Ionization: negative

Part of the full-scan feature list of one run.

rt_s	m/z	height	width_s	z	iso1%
56	535.033	6.2e1	12	-	-
56	126.905	6.1e1	5	-	-
56	606.063	1.6e2	5	-	-
56	197.914	1.3e2	6	-	-
56	267.070	8.8e1	3	-	-
57	439.071	3.2e3	2	-	-
57	566.148	1.6e3	2	1	22
57	377.079	1.4e3	3	-	-
57	683.216	1.0e3	2	1	31
57	1161.259	8.1e2	3	1	48
57	819.141	6.9e2	3	1	38
57	242.076	6.3e2	2	-	-
57	440.081	5.1e2	3	1	44
57	379.080	4.9e2	2	-	-
57	584.188	4.5e2	2	-	-
57	746.222	4.1e2	2	-	-
57	943.247	3.6e2	2	-	-
57	1503.377	3.5e2	2	1	61
57	719.196	2.7e2	2	-	-
57	378.087	2.3e2	2	-	-
57	736.131	1.7e2	3	-	-
57	261.072	1.4e2	4	-	-
57	721.189	1.4e2	2	-	-
57	575.004	1.3e2	4	-	-
57	135.919	1.2e2	3	-	-
57	406.107	1.2e2	3	-	-
57	340.049	6.1e1	2	-	-
57	835.100	5.7e1	3	-	-
57	601.125	1.2e3	3	-	-
57	438.036	6.0e2	3	-	-
57	503.156	5.5e2	3	1	22
57	437.042	5.5e2	3	-	-
57	778.150	5.4e2	3	-	-
57	209.064	4.1e2	3	-	-
57	539.133	3.9e2	3	-	-
57	342.109	3.0e2	3	1	26
57	1323.306	2.6e2	2	-	-
57	179.053	2.5e2	4	-	-
57	1004.207	1.7e2	3	-	-
57	536.993	1.6e2	3	-	-
57	175.024	1.3e2	2	-	-
57	917.120	1.2e2	3	-	-
57	913.256	1.2e2	3	-	-
57	981.193	1.1e2	3	-	-
57	113.030	9.5e1	3	-	-
57	1297.187	9.4e1	4	-	-
57	323.028	9.4e1	3	-	-
57	784.188	9.3e1	2	-	-
57	424.019	6.7e1	3	-	-
58	540.046	1.9e2	5	-	-
58	571.963	1.5e2	4	-	-
58	955.072	9.8e1	4	1	40
59	115.002	1.3e2	13	-	-
59	577.983	9.9e1	4	-	-
59	133.012	2.6e2	9	-	-
61	232.886	9.6e1	10	-	-
61	612.955	6.4e1	4	-	-
63	491.989	5.9e1	6	-	-
63	566.047	8.2e1	9	-	-
68	503.157	1.7e2	7	1	22
78	422.021	2.3e2	3	-	-
79	503.156	6.4e1	6	-	-
80	358.982	1.1e2	5	-	-
82	337.075	2.3e2	5	-	-
84	437.038	5.7e1	5	-	-
87	359.992	2.3e2	10	-	-
87	210.089	9.1e1	5	1	14
88	307.077	1.6e2	8	-	-
88	308.074	8.8e1	7	-	-
88	306.070	9.8e2	8	-	-
88	210.086	1.0e2	8	1	13
89	272.085	2.7e2	9	1	18
89	358.986	2.4e2	10	-	-
89	344.029	2.2e2	13	1	17
89	128.033	1.1e2	8	-	-
89	143.044	1.1e2	9	-	-
89	637.114	8.4e1	7	1	25
89	338.068	6.9e1	9	-	-
89	705.030	6.5e1	6	-	-
89	330.031	6.2e1	7	-	-
89	666.065	2.7e2	7	1	69
89	254.075	1.8e2	9	1	18
89	651.109	1.2e2	6	-	-
89	288.065	1.1e2	7	-	-
89	179.042	8.2e1	6	-	-
90	179.045	7.7e1	9	-	-
94	540.048	2.5e2	7	1	22
98	436.029	2.1e3	10	-	-
98	438.034	3.9e2	9	1	20
99	437.042	4.0e2	9	-	-
99	372.041	1.1e2	8	-	-
103	128.033	8.6e1	8	-	-
106	913.252	5.7e1	4	-	-
111	436.036	1.7e2	5	-	-
111	330.117	1.2e2	3	1	16
113	763.209	2.0e2	4	1	41
113	664.049	7.5e1	4	-	-
114	611.138	8.8e2	4	1	28
114	180.064	6.0e1	3	-	-
115	513.140	1.1e2	4	-	-
116	404.066	6.4e1	5	-	-
118	178.049	5.7e1	3	-	-
119	763.204	2.1e2	4	-	-
119	645.179	1.0e2	5	1	24
119	515.158	1.0e2	3	-	-
119	764.218	7.3e1	5	-	-
121	450.048	1.2e3	4	1	18
121	647.197	1.4e2	3	1	24
124	685.173	7.3e1	4	-	-
126	645.186	8.8e1	4	-	-
133	303.068	6.3e1	3	-	-
134	500.136	3.2e2	3	1	19
138	372.037	1.6e2	4	1	21
139	536.106	3.0e2	3	1	28
143	418.081	2.6e2	3	1	19
144	464.067	6.0e2	3	1	22
145	224.053	1.6e2	3	-	-
148	303.067	2.5e2	3	1	16
148	401.984	7.6e1	3	-	-
148	404.061	7.0e1	3	-	-
154	164.070	6.2e1	3	-	-
155	479.036	2.8e2	3	1	21
155	463.045	2.7e2	4	-	-
155	477.022	1.7e2	5	-	-
155	338.084	1.1e2	3	-	-
155	423.030	6.0e1	4	-	-
155	408.023	1.0e3	3	1	15
155	407.029	9.8e2	3	-	-
155	422.021	3.9e2	4	-	-
155	504.944	1.2e2	4	-	-
159	382.099	1.1e2	3	-	-
160	315.061	1.4e3	4	-	-
160	414.988	1.1e2	3	1	25
160	413.984	9.6e1	3	-	-
160	316.075	3.0e2	3	1	20
160	588.035	6.1e1	2	-	-
172	478.073	2.5e3	3	1	24
172	577.004	8.7e1	2	-	-
178	727.187	2.1e2	2	-	-
186	894.001	8.1e2	4	-	-
186	896.003	3.1e2	5	-	-
186	865.057	3.0e2	5	1	32
186	879.043	1.6e2	5	1	35
186	814.049	1.4e2	6	-	-
186	886.151	8.3e1	4	-	-
186	419.989	4.8e3	3	-	-
186	422.030	4.0e3	4	-	-
186	499.996	2.6e3	3	1	16
186	1316.064	1.1e3	4	1	63
186	1315.058	7.6e2	4	-	-
186	761.135	4.7e2	3	1	29
186	423.047	3.9e2	6	-	-
186	863.071	2.8e2	5	1	38
186	1262.147	1.9e2	3	-	-
186	579.953	1.5e2	3	-	-
186	1000.997	8.2e1	2	-	-
186	1288.099	8.0e1	4	1	52
186	992.983	7.9e1	4	-	-
186	1300.095	7.3e1	3	-	-
186	974.962	6.9e1	5	-	-
187	421.039	4.0e3	3	-	-
187	841.088	3.3e3	3	1	28
187	420.668	3.1e3	2	-	-
187	420.519	2.5e3	4	1	10
187	420.345	1.2e3	3	-	-
187	921.050	6.0e2	3	1	31
187	178.034	3.4e2	3	-	-
187	259.009	3.0e2	4	1	12
187	421.343	2.6e2	3	-	-
187	424.031	1.9e2	4	1	30
187	1286.106	1.5e2	5	-	-
187	422.350	1.4e2	3	1	18
187	452.021	1.3e2	4	-	-
187	241.000	1.2e2	4	-	-
187	1322.064	1.1e2	3	-	-
187	1264.141	9.8e1	3	1	66
187	195.031	8.1e1	4	-	-
187	1738.134	7.7e1	4	-	-
187	372.040	6.2e1	5	-	-
187	388.036	6.0e1	4	-	-
187	973.958	5.7e1	3	-	-
187	1313.068	5.7e1	4	-	-
187	895.006	2.7e2	5	-	-
187	1326.060	9.3e1	3	-	-
187	881.044	7.5e1	4	-	-
188	248.844	7.8e1	5	-	-
190	436.038	6.1e2	9	-	-
190	323.131	2.8e2	3	1	15
191	438.035	1.0e2	6	-	-
194	161.080	1.0e2	4	-	-
194	203.081	6.7e1	3	-	-
198	343.064	7.3e1	3	-	-
202	591.013	2.6e2	2	1	27
203	496.105	2.0e2	3	-	-
203	1038.118	1.6e2	3	-	-
203	642.980	6.3e1	3	-	-
203	493.086	3.1e3	2	-	-
203	494.094	2.9e3	3	-	-
203	940.155	6.5e2	3	1	42
203	428.100	5.2e2	3	1	19
